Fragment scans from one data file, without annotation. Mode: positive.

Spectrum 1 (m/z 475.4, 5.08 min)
# m/z (Th)	intensity %
245.1	11.29
246.1	23.85
247.0	21.80
260.9	12.25
262.0	25.29
263.0	12.77
288.1	9.89
328.0	16.09
343.0	23.88
344.0	18.73
345.1	10.13
357.0	20.23
358.1	10.49
359.1	14.37
361.2	9.30
439.0	15.38
440.1	10.09
456.1	87.26
457.1	100.00
458.1	52.93
459.1	12.56
466.1	12.47

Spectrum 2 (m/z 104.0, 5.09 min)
# m/z (Th)	intensity %
56.0	30.13
58.0	27.54
60.0	100.00
85.0	4.56
86.0	35.50
86.9	79.39

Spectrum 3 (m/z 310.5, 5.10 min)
# m/z (Th)	intensity %
129.0	52.49
166.1	5.39
178.9	10.80
195.1	4.33
197.0	15.71
213.1	8.75
221.0	7.61
247.1	4.07
251.9	8.39
264.1	15.15
265.1	9.15
266.1	6.19
267.0	10.67
274.0	4.81
275.1	8.22
282.0	7.70
283.1	6.13
291.1	31.49
292.1	100.00
293.0	41.46
300.1	7.50
300.8	24.90

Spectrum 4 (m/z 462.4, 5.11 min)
# m/z (Th)	intensity %
234.0	11.33
247.0	16.04
247.9	6.46
263.0	10.91
328.1	8.89
330.0	9.19
331.2	7.13
333.0	7.65
343.1	10.86
344.1	10.33
345.1	42.97
347.1	7.51
348.1	6.87
357.1	7.56
418.1	8.84
426.1	16.81
443.2	76.03
444.1	100.00
445.1	37.06
446.2	6.68
452.8	18.90
453.5	13.31

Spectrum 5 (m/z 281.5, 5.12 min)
# m/z (Th)	intensity %
104.0	51.37
105.1	12.30
119.9	28.56
121.0	9.55
135.9	27.10
150.9	25.46
182.0	37.74
220.8	58.40
221.9	10.66
222.6	12.57
234.0	18.81
235.0	33.20
236.0	30.98
237.1	12.14
250.8	10.98
262.0	66.99
263.0	100.00
264.0	39.21
264.9	29.61
266.1	12.24
271.2	9.28
271.9	37.55

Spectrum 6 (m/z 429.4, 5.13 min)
# m/z (Th)	intensity %
203.0	100.00
215.0	10.48
217.0	10.71
229.1	23.85
230.0	11.86
244.1	11.39
245.0	7.67
249.0	31.37
298.0	9.21
299.0	9.06
300.1	8.23
339.1	9.48
383.0	9.30
386.1	7.90
393.2	8.42
410.1	39.72
411.1	55.13
412.1	43.31
413.1	9.25
419.6	8.63
420.2	14.03
421.1	13.38

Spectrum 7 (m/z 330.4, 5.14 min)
# m/z (Th)	intensity %
118.0	24.26
129.0	24.01
135.9	95.02
147.1	12.98
149.9	39.14
167.0	29.32
175.0	24.48
197.0	22.30
199.0	29.08
211.0	18.51
213.0	34.57
214.9	13.64
217.1	13.54
239.9	14.42
241.0	12.07
242.0	16.56
311.1	39.82
312.0	100.00
313.1	44.51
314.0	23.54
320.5	15.98
321.5	38.48

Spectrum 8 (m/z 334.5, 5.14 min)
# m/z (Th)	intensity %
118.0	9.74
129.0	21.30
129.9	6.46
132.1	8.97
147.0	8.70
165.9	81.88
201.0	18.37
202.9	96.63
205.0	12.23
215.0	14.54
215.9	7.20
217.0	15.34
229.0	9.02
245.0	8.31
274.0	6.53
290.1	8.70
298.1	12.22
315.1	41.19
316.0	100.00
317.0	45.00
324.4	12.50
325.2	11.82

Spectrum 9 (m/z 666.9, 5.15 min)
# m/z (Th)	intensity %
324.1	21.57
429.0	13.85
486.0	21.83
501.0	11.79
520.1	11.88
527.1	32.54
534.1	16.10
536.1	12.24
537.3	14.21
549.2	18.14
550.2	15.87
551.1	12.78
553.1	12.39
621.2	11.70
622.2	14.60
623.2	15.61
630.1	12.01
647.3	85.45
648.1	100.00
649.2	81.49
650.2	22.33
656.7	13.34

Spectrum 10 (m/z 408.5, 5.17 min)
# m/z (Th)	intensity %
131.9	12.35
166.1	15.70
213.0	21.19
221.0	12.90
227.9	9.73
250.1	19.17
261.0	14.34
266.1	15.92
276.9	29.39
279.1	9.08
288.1	11.69
290.1	8.86
294.0	11.88
310.1	9.11
324.1	8.65
351.6	8.52
362.1	16.74
372.1	20.06
389.1	19.38
390.1	100.00
391.2	35.96
399.3	15.09

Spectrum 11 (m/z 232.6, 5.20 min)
# m/z (Th)	intensity %
71.9	11.20
86.0	13.57
87.0	4.37
132.0	5.47
132.9	4.81
186.0	5.21
187.0	16.48
214.0	20.48
215.0	100.00
215.9	5.35

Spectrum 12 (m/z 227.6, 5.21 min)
# m/z (Th)	intensity %
96.0	5.27
169.0	10.08
181.0	6.68
182.0	5.31
199.1	4.33
209.0	71.09
210.0	100.00
211.0	47.92

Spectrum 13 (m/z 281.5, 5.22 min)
# m/z (Th)	intensity %
104.1	25.34
105.1	11.66
119.9	27.39
136.1	38.48
151.0	13.48
165.9	10.88
167.0	9.16
182.0	87.70
192.0	11.84
200.0	10.94
220.9	39.92
221.9	13.78
234.1	11.82
235.0	36.45
236.0	27.54
250.9	9.01
262.1	35.03
263.0	100.00
264.0	43.14
265.0	17.98
271.8	48.02
272.6	8.78

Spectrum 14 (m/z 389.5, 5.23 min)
# m/z (Th)	intensity %
129.0	20.70
146.9	13.75
157.1	7.47
175.0	8.69
240.0	8.82
242.0	28.71
243.0	21.07
257.0	8.61
258.0	13.85
260.1	35.89
261.0	17.85
270.0	15.76
271.1	14.28
272.1	11.91
274.1	10.64
276.0	10.53
353.1	13.18
370.1	56.01
371.1	100.00
372.1	41.04
379.2	8.22
380.0	13.43

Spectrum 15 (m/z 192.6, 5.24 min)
# m/z (Th)	intensity %
119.0	9.91
122.9	29.08
145.9	22.00
147.0	17.93
148.0	8.72
149.0	5.75
150.0	8.14
162.0	22.84
162.8	4.23
164.0	11.01
165.0	4.99
173.9	100.00
174.9	28.56
176.0	7.17
183.0	44.80
183.5	4.26

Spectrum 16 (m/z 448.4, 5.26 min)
# m/z (Th)	intensity %
187.0	12.07
205.1	14.01
222.9	16.94
263.1	14.64
300.1	11.94
301.0	16.71
302.0	13.18
319.1	15.99
319.9	10.75
328.9	10.58
330.0	19.07
331.1	20.09
333.2	14.79
334.0	11.78
380.9	18.10
402.9	34.57
405.1	11.28
429.2	84.28
430.1	100.00
431.1	57.37
438.4	25.56
439.7	10.74

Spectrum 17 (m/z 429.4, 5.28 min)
# m/z (Th)	intensity %
129.1	7.37
203.0	100.00
215.0	11.94
216.9	12.30
229.0	26.12
230.0	10.12
244.0	12.87
245.0	9.71
249.1	30.49
297.0	7.44
298.0	9.64
299.0	9.52
310.0	6.91
370.2	8.09
382.9	7.05
410.1	45.63
411.1	55.03
412.1	29.13
413.2	8.59
419.2	8.01
419.9	13.56
420.7	8.11

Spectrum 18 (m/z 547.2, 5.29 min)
# m/z (Th)	intensity %
188.0	42.09
205.0	100.00
286.1	4.57
365.0	14.03
366.0	26.61
367.0	13.85
399.1	6.99
400.1	7.77
414.3	5.32
415.1	6.20
417.1	4.22
429.2	4.04
487.0	5.50
510.1	4.44
511.0	4.18
512.1	4.03
528.1	33.08
529.2	40.06
530.1	12.76
531.1	5.11
536.6	4.80
537.5	7.56

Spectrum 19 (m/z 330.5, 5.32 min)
# m/z (Th)	intensity %
117.9	15.06
129.0	18.96
136.0	77.39
147.0	12.55
149.9	31.81
167.0	22.68
175.0	16.64
196.9	17.65
198.9	20.65
211.0	22.60
213.0	29.05
214.0	10.49
215.0	11.51
242.1	11.21
296.1	12.95
311.0	37.48
312.0	100.00
313.0	44.46
314.0	19.34
320.7	10.41
321.2	18.58
321.9	10.67

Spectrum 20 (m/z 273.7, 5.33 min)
# m/z (Th)	intensity %
118.0	5.51
140.0	4.19
142.0	8.20
155.9	46.00
157.0	29.52
158.0	6.97
175.0	61.52
213.0	7.54
214.0	7.20
215.0	19.74
226.9	4.45
228.0	4.51
229.0	5.11
239.0	12.45
255.0	21.34
256.0	52.29
257.0	100.00
264.0	13.45
264.9	8.20

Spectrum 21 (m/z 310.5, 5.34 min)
# m/z (Th)	intensity %
129.0	38.28
135.9	4.26
264.0	8.07
264.9	4.64
274.0	4.93
291.0	8.67
292.0	100.00
293.0	29.17
294.0	4.68
300.6	7.27
301.2	7.71

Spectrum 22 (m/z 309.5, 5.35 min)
# m/z (Th)	intensity %
129.1	7.15
195.0	4.44
273.0	9.26
290.2	12.29
291.0	100.00
292.0	20.04
293.0	4.21
299.7	12.32
300.4	9.98

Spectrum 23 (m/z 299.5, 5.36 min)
# m/z (Th)	intensity %
117.9	9.19
136.0	98.49
136.9	34.03
162.9	13.75
165.9	8.69
166.9	10.08
169.9	13.09
208.9	24.43
210.9	27.93
225.0	16.21
229.0	10.21
253.0	11.93
254.0	23.00
255.0	12.23
270.9	36.23
272.0	8.39
280.0	27.54
281.0	100.00
282.0	47.75
283.0	13.06
290.3	24.88
291.2	12.21

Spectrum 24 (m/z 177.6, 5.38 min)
# m/z (Th)	intensity %
60.0	8.49
74.0	5.20
118.0	21.15
119.9	5.16
120.9	9.08
132.0	6.81
132.9	14.51
134.0	4.32
148.9	100.00
149.9	5.44
157.1	5.18
158.9	58.50
159.9	39.53
160.9	4.99

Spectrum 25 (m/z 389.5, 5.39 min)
# m/z (Th)	intensity %
129.1	17.60
146.9	13.13
175.0	8.17
240.1	8.92
242.0	22.55
243.0	17.31
258.0	13.49
260.0	35.79
261.1	16.77
270.1	13.82
271.1	17.43
272.1	20.92
274.0	8.10
276.2	10.32
327.1	6.79
345.2	7.28
353.0	6.74
370.1	48.75
371.1	100.00
372.1	24.94
379.1	7.24
379.9	15.38

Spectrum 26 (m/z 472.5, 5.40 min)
# m/z (Th)	intensity %
229.0	20.78
230.0	10.95
244.0	45.46
245.0	28.93
246.1	10.43
256.1	12.87
262.0	20.21
263.1	11.51
326.1	11.46
339.1	17.43
340.1	11.93
341.1	12.61
358.1	11.77
360.2	11.15
371.1	10.53
410.2	29.98
428.1	12.24
453.1	60.74
454.1	100.00
455.1	74.22
456.2	23.14
462.7	21.20

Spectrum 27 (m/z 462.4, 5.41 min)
# m/z (Th)	intensity %
244.1	9.09
247.1	21.62
248.1	10.24
249.0	9.95
262.9	11.65
316.1	8.92
328.1	12.70
329.1	11.53
330.0	16.61
331.0	9.03
343.0	10.00
344.0	15.01
345.1	47.71
347.0	10.11
348.1	13.31
417.1	11.81
426.2	10.14
443.1	74.61
444.1	100.00
445.1	67.82
452.1	12.04
453.0	14.82

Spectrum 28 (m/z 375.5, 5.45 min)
# m/z (Th)	intensity %
129.0	32.13
129.9	14.79
147.0	23.77
175.1	18.71
203.9	16.39
227.0	39.82
228.0	21.96
229.0	11.90
242.1	11.25
243.0	42.68
244.1	12.94
245.0	12.85
246.1	42.09
257.0	11.51
260.2	16.60
285.1	12.12
339.1	20.51
356.1	63.09
357.1	100.00
358.1	64.21
359.1	13.13
365.3	15.53

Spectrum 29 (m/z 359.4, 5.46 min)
# m/z (Th)	intensity %
129.0	45.75
130.1	14.11
147.0	58.84
157.0	16.94
175.0	17.07
178.8	17.88
183.1	13.34
210.9	34.62
226.9	91.02
228.0	61.33
229.0	24.83
231.0	12.82
242.1	31.45
243.0	13.13
246.1	17.61
270.1	32.10
288.2	12.49
340.2	68.36
341.1	100.00
342.1	85.69
343.1	31.32
349.5	41.16

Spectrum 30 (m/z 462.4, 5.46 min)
# m/z (Th)	intensity %
234.1	8.22
247.0	12.62
248.0	12.03
315.1	10.27
329.1	8.08
330.0	13.20
331.1	8.91
333.1	8.40
343.0	8.46
344.0	13.51
345.1	38.53
348.1	8.48
357.1	8.53
372.2	8.20
417.0	9.87
419.1	9.95
426.1	18.97
443.2	84.72
444.2	100.00
445.1	54.74
452.7	16.11
453.5	19.31

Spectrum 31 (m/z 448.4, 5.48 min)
# m/z (Th)	intensity %
187.1	14.28
204.9	11.83
222.9	16.97
235.0	9.62
263.1	16.11
300.0	13.45
301.0	18.44
315.0	10.10
319.1	9.48
329.0	10.49
330.0	16.87
331.0	14.71
334.2	9.92
381.0	17.07
402.9	51.07
413.2	9.76
429.1	89.16
430.1	100.00
431.1	53.27
438.2	15.30
438.8	15.21
439.6	11.27

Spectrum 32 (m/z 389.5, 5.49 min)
# m/z (Th)	intensity %
129.0	22.78
147.0	16.27
175.1	9.74
240.1	8.50
242.0	22.14
243.0	25.46
258.0	15.44
260.1	36.84
261.0	23.73
270.1	16.77
271.1	12.23
272.1	19.62
274.1	10.86
275.0	10.10
345.2	9.04
353.1	11.85
354.0	8.36
370.2	30.57
371.1	100.00
372.1	60.74
373.1	14.00
380.7	16.11

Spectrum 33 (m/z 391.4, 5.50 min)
# m/z (Th)	intensity %
226.9	9.27
243.0	32.03
243.9	16.24
244.9	9.57
258.1	13.07
259.0	14.01
261.1	14.01
262.1	23.80
263.1	8.44
273.1	13.51
274.1	84.81
275.1	31.54
276.0	15.22
277.0	9.02
346.1	17.03
354.1	8.85
355.1	13.99
372.1	100.00
373.1	93.75
374.1	51.27
381.2	12.50
381.8	14.05

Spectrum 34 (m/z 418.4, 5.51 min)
# m/z (Th)	intensity %
129.0	7.18
157.0	6.91
205.0	9.46
270.0	12.44
271.1	6.90
286.0	20.06
286.9	11.69
288.0	18.01
289.0	9.16
290.1	5.80
304.1	23.99
324.8	41.92
373.0	9.30
380.8	5.93
382.1	7.06
383.1	8.49
399.1	43.29
400.1	100.00
401.1	34.67
402.0	6.80
408.3	10.01
410.0	8.77

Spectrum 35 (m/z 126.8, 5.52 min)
# m/z (Th)	intensity %
84.8	22.99
107.9	100.00
109.0	13.16

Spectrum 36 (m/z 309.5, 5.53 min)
# m/z (Th)	intensity %
129.0	11.67
225.1	5.67
273.0	11.52
290.1	6.42
291.0	100.00
292.0	20.58
293.0	5.29
299.6	7.34
300.3	9.55

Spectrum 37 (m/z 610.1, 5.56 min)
# m/z (Th)	intensity %
267.0	13.29
268.0	14.83
324.8	100.00
355.1	7.16
365.0	23.72
381.1	6.96
382.1	8.58
463.0	9.74
478.2	8.95
480.1	9.84
482.1	6.09
486.3	10.91
486.9	12.12
492.1	6.08
495.1	7.72
565.1	10.96
566.2	6.68
591.1	49.56
592.1	60.16
593.1	23.83
594.2	6.21
600.5	10.27

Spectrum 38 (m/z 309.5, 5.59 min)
# m/z (Th)	intensity %
129.0	13.39
225.0	4.45
273.0	13.38
290.2	8.59
291.0	100.00
292.0	23.67
293.0	7.23
299.6	9.58
300.2	6.41

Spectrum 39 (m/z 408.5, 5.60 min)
# m/z (Th)	intensity %
129.0	9.00
132.1	11.10
166.0	13.89
213.1	21.83
221.0	10.05
228.0	11.28
242.0	10.94
250.0	19.29
261.0	17.03
266.1	18.08
277.0	26.15
280.1	10.00
288.1	9.86
294.0	13.06
310.1	9.77
362.2	14.09
372.0	17.55
389.1	32.62
390.1	100.00
391.1	31.81
398.7	13.26
399.8	9.89

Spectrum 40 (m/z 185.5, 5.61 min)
# m/z (Th)	intensity %
70.0	9.38
72.0	6.40
86.1	19.46
105.0	50.44
115.0	8.11
125.0	5.75
128.9	5.84
130.1	11.58
137.0	6.19
139.0	17.97
140.1	15.32
141.0	10.82
142.0	12.10
143.9	7.07
155.0	5.51
155.9	5.74
157.0	64.11
158.0	13.43
166.9	99.76
167.9	100.00
169.0	70.90
171.1	5.24

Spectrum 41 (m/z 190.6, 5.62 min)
# m/z (Th)	intensity %
72.0	8.78
73.0	6.69
74.0	9.47
86.0	8.23
87.0	16.75
102.0	4.55
119.0	4.06
119.9	7.42
122.9	7.01
130.0	5.61
131.0	8.80
143.0	5.11
144.0	69.43
145.1	8.45
147.0	8.29
148.0	6.53
149.0	5.59
171.9	56.64
173.0	100.00
174.0	10.74

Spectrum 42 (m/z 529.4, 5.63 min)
# m/z (Th)	intensity %
302.0	11.16
303.0	4.81
347.0	49.05
348.0	100.00
349.0	24.77
365.0	42.33
366.0	68.95
367.0	18.19
383.0	4.93
398.2	7.21
399.1	6.65
414.2	5.87
415.2	5.64
431.1	4.71
467.0	10.88
468.0	66.75
469.0	18.88
510.1	45.00
511.2	25.12
512.1	19.75
513.2	6.57
519.9	8.67

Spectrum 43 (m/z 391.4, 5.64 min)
# m/z (Th)	intensity %
129.0	10.55
243.0	48.68
244.0	14.61
245.0	19.67
258.0	14.64
259.1	17.83
261.0	13.81
262.1	23.56
263.0	11.80
271.0	14.58
274.0	64.40
275.2	32.23
276.1	11.45
346.1	18.49
347.1	10.22
355.1	16.41
372.1	100.00
373.1	93.51
374.1	61.13
381.1	20.19
381.7	20.90
382.4	12.36

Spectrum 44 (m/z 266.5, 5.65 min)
# m/z (Th)	intensity %
120.0	6.69
120.9	4.29
122.1	6.24
123.0	5.86
129.0	6.10
132.0	6.78
134.0	5.75
143.9	9.30
145.0	4.75
166.0	26.64
167.0	10.47
220.0	9.75
221.0	13.12
221.9	4.31
223.0	4.29
236.0	4.90
237.1	4.92
247.0	5.90
248.0	100.00
249.0	49.24
256.4	10.97
257.3	15.72

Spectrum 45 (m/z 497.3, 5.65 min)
# m/z (Th)	intensity %
268.1	15.71
269.0	17.24
316.9	24.34
350.0	10.15
365.1	93.60
366.1	13.61
367.0	13.31
368.0	21.30
369.1	11.61
379.1	12.10
381.1	14.76
383.0	30.22
385.3	9.80
437.1	19.81
452.1	12.96
453.1	11.25
478.1	100.00
479.1	92.04
480.1	43.87
481.1	22.47
487.5	32.57
488.4	20.37

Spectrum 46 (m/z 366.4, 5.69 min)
# m/z (Th)	intensity %
184.9	6.58
202.9	100.00
204.0	8.40
304.9	64.31
305.9	9.11
347.0	66.06
348.0	11.36
349.1	4.84

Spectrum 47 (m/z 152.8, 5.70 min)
# m/z (Th)	intensity %
105.9	21.69
110.9	10.75
111.9	6.54
120.9	14.67
134.0	31.88
134.9	100.00
135.8	7.47

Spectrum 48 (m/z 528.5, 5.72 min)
# m/z (Th)	intensity %
346.9	100.00
348.0	14.64
365.0	80.32
366.0	9.94
467.0	51.76
468.0	9.12
509.1	21.15
510.1	7.10

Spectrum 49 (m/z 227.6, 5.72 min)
# m/z (Th)	intensity %
95.9	5.08
156.0	4.23
169.0	11.65
181.0	7.34
181.9	7.57
198.9	5.18
209.0	61.13
210.0	92.38
211.0	100.00

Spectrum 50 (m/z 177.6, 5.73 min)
# m/z (Th)	intensity %
60.0	7.11
118.0	8.91
121.0	8.39
132.0	4.93
132.9	8.00
148.9	100.00
149.9	6.51
157.1	4.39
159.0	41.85
160.0	27.69

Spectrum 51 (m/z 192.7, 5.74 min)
# m/z (Th)	intensity %
107.0	5.89
119.0	4.56
123.0	53.52
132.1	4.06
137.0	6.03
145.9	24.82
147.0	10.82
148.9	6.43
150.0	7.50
162.0	5.89
162.9	6.22
164.0	7.90
174.0	100.00
175.0	43.53
182.9	14.18

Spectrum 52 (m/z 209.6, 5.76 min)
# m/z (Th)	intensity %
84.0	21.90
86.0	8.84
95.9	6.83
112.0	9.63
123.0	20.76
124.9	32.93
129.2	8.02
130.1	6.15
136.1	11.40
137.0	6.99
139.0	6.29
147.1	6.29
153.0	15.32
162.9	17.97
164.0	19.58
165.9	22.49
181.0	100.00
182.0	10.25
185.8	8.01
190.9	51.32
192.0	72.31
200.0	52.39

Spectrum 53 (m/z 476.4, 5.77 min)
# m/z (Th)	intensity %
229.0	7.35
246.1	6.56
247.0	11.74
248.0	9.06
262.0	8.37
263.1	19.76
328.0	8.11
329.0	9.53
344.1	16.69
345.2	7.79
346.2	7.12
347.1	11.47
348.1	7.12
356.1	10.24
359.1	22.11
440.2	11.93
441.1	6.50
457.1	69.24
458.1	100.00
459.1	36.47
466.5	21.24
467.5	11.55

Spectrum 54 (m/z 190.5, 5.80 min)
# m/z (Th)	intensity %
72.0	10.50
73.0	12.28
74.0	6.86
86.0	13.29
87.0	15.99
102.1	5.70
118.0	4.59
119.0	6.48
120.0	8.14
129.1	7.28
130.0	7.48
131.0	10.00
143.0	6.55
144.0	100.00
144.9	6.80
147.0	12.98
148.0	7.17
149.0	5.57
162.0	7.33
171.9	71.09
173.0	92.29
173.9	8.62

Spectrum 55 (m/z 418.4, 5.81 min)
# m/z (Th)	intensity %
175.1	11.38
205.0	10.23
247.0	11.15
270.1	15.06
271.0	11.60
286.0	25.90
287.1	7.93
288.1	25.29
289.1	10.78
290.1	9.14
304.1	32.35
305.1	7.23
324.8	30.20
372.0	7.24
380.9	11.02
382.1	9.72
383.0	8.08
399.1	60.40
400.1	100.00
401.1	55.52
402.1	8.55
408.8	10.41

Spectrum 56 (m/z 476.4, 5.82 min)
# m/z (Th)	intensity %
229.1	7.24
247.0	15.39
248.1	7.46
261.0	10.31
262.1	7.92
263.0	23.95
328.0	8.11
329.1	10.46
344.0	18.04
345.1	10.77
347.0	7.17
358.1	11.72
359.2	18.97
361.0	6.98
362.0	7.27
440.2	10.83
457.1	79.00
458.1	100.00
459.1	44.51
466.1	12.52
466.7	9.95
467.5	14.84

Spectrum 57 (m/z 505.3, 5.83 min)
# m/z (Th)	intensity %
263.0	25.66
276.1	10.64
310.0	69.53
358.0	11.25
364.9	12.46
373.0	16.82
374.1	11.24
376.0	15.50
385.1	10.92
386.2	9.79
387.1	42.87
388.3	12.82
389.2	14.54
391.2	12.01
469.1	16.46
470.2	10.55
486.2	89.94
487.2	100.00
488.2	47.19
489.2	13.46
495.4	24.07
496.5	15.22

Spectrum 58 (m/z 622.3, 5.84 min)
# m/z (Th)	intensity %
279.1	17.69
280.0	18.82
284.3	12.62
288.9	9.77
324.8	100.00
338.2	25.05
442.2	7.87
460.1	7.51
475.2	7.12
486.3	11.52
491.2	7.40
492.1	7.71
493.2	9.14
494.2	8.56
505.0	7.29
506.2	7.32
508.2	11.89
603.2	54.00
604.1	72.12
605.2	31.59
611.9	11.40
612.7	7.67

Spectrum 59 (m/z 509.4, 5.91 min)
# m/z (Th)	intensity %
165.9	100.00
166.9	13.09
328.1	5.45
338.0	4.73
342.9	7.78
345.1	5.42
347.0	42.90
393.3	6.41
408.1	4.35
435.1	4.62
445.0	7.10
448.2	4.43
452.0	5.57
473.2	8.94
490.2	37.67
491.2	77.49
492.2	22.16
493.3	4.32
498.7	5.49
499.2	12.89
500.0	19.98
501.0	15.06

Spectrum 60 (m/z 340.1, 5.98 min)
# m/z (Th)	intensity %
241.1	5.92
255.1	5.03
269.1	4.93
304.2	52.25
321.0	5.00
322.1	100.00
323.2	11.72

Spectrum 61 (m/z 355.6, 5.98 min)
# m/z (Th)	intensity %
175.0	7.06
211.0	6.53
224.0	6.54
226.0	6.88
241.2	6.27
265.2	7.59
266.9	71.73
267.9	13.18
268.9	6.68
284.1	6.51
284.8	100.00
285.8	12.37
294.8	7.42
309.1	7.31
311.0	8.28
319.2	11.38
336.2	23.28
337.1	64.94
338.1	24.13
339.0	10.61
346.1	8.25
346.7	5.79

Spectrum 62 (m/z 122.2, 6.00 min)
# m/z (Th)	intensity %
67.1	4.94
74.0	30.66
75.0	77.49
76.1	5.49
78.8	13.56
80.0	6.39
80.9	25.73
93.0	91.16
94.0	13.83
94.9	28.37
101.8	4.50
103.0	100.00
103.9	18.82
104.9	34.69

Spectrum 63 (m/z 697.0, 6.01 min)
# m/z (Th)	intensity %
354.0	8.06
354.9	9.38
413.1	8.71
429.0	14.31
516.0	10.98
516.9	10.61
524.1	6.74
524.9	8.92
527.1	100.00
528.0	18.60
549.2	9.56
565.2	6.79
606.0	10.74
649.9	10.70
650.9	13.15
654.3	8.75
673.0	6.98
677.2	28.00
678.2	38.43
679.2	36.96
680.3	10.73
681.1	6.72

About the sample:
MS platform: LTQ FT
Preparation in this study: Direct infusion of bacterial extracts or nanoDESI-MS/MS sampling from agar cultures on LTQ FT instrument.
Method: nanoDESI-MS/MS direct sampling
Run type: medium control
Medium: ISP2 agar
Study: Molecular networking as a dereplication strategy -Figure 4
Accession: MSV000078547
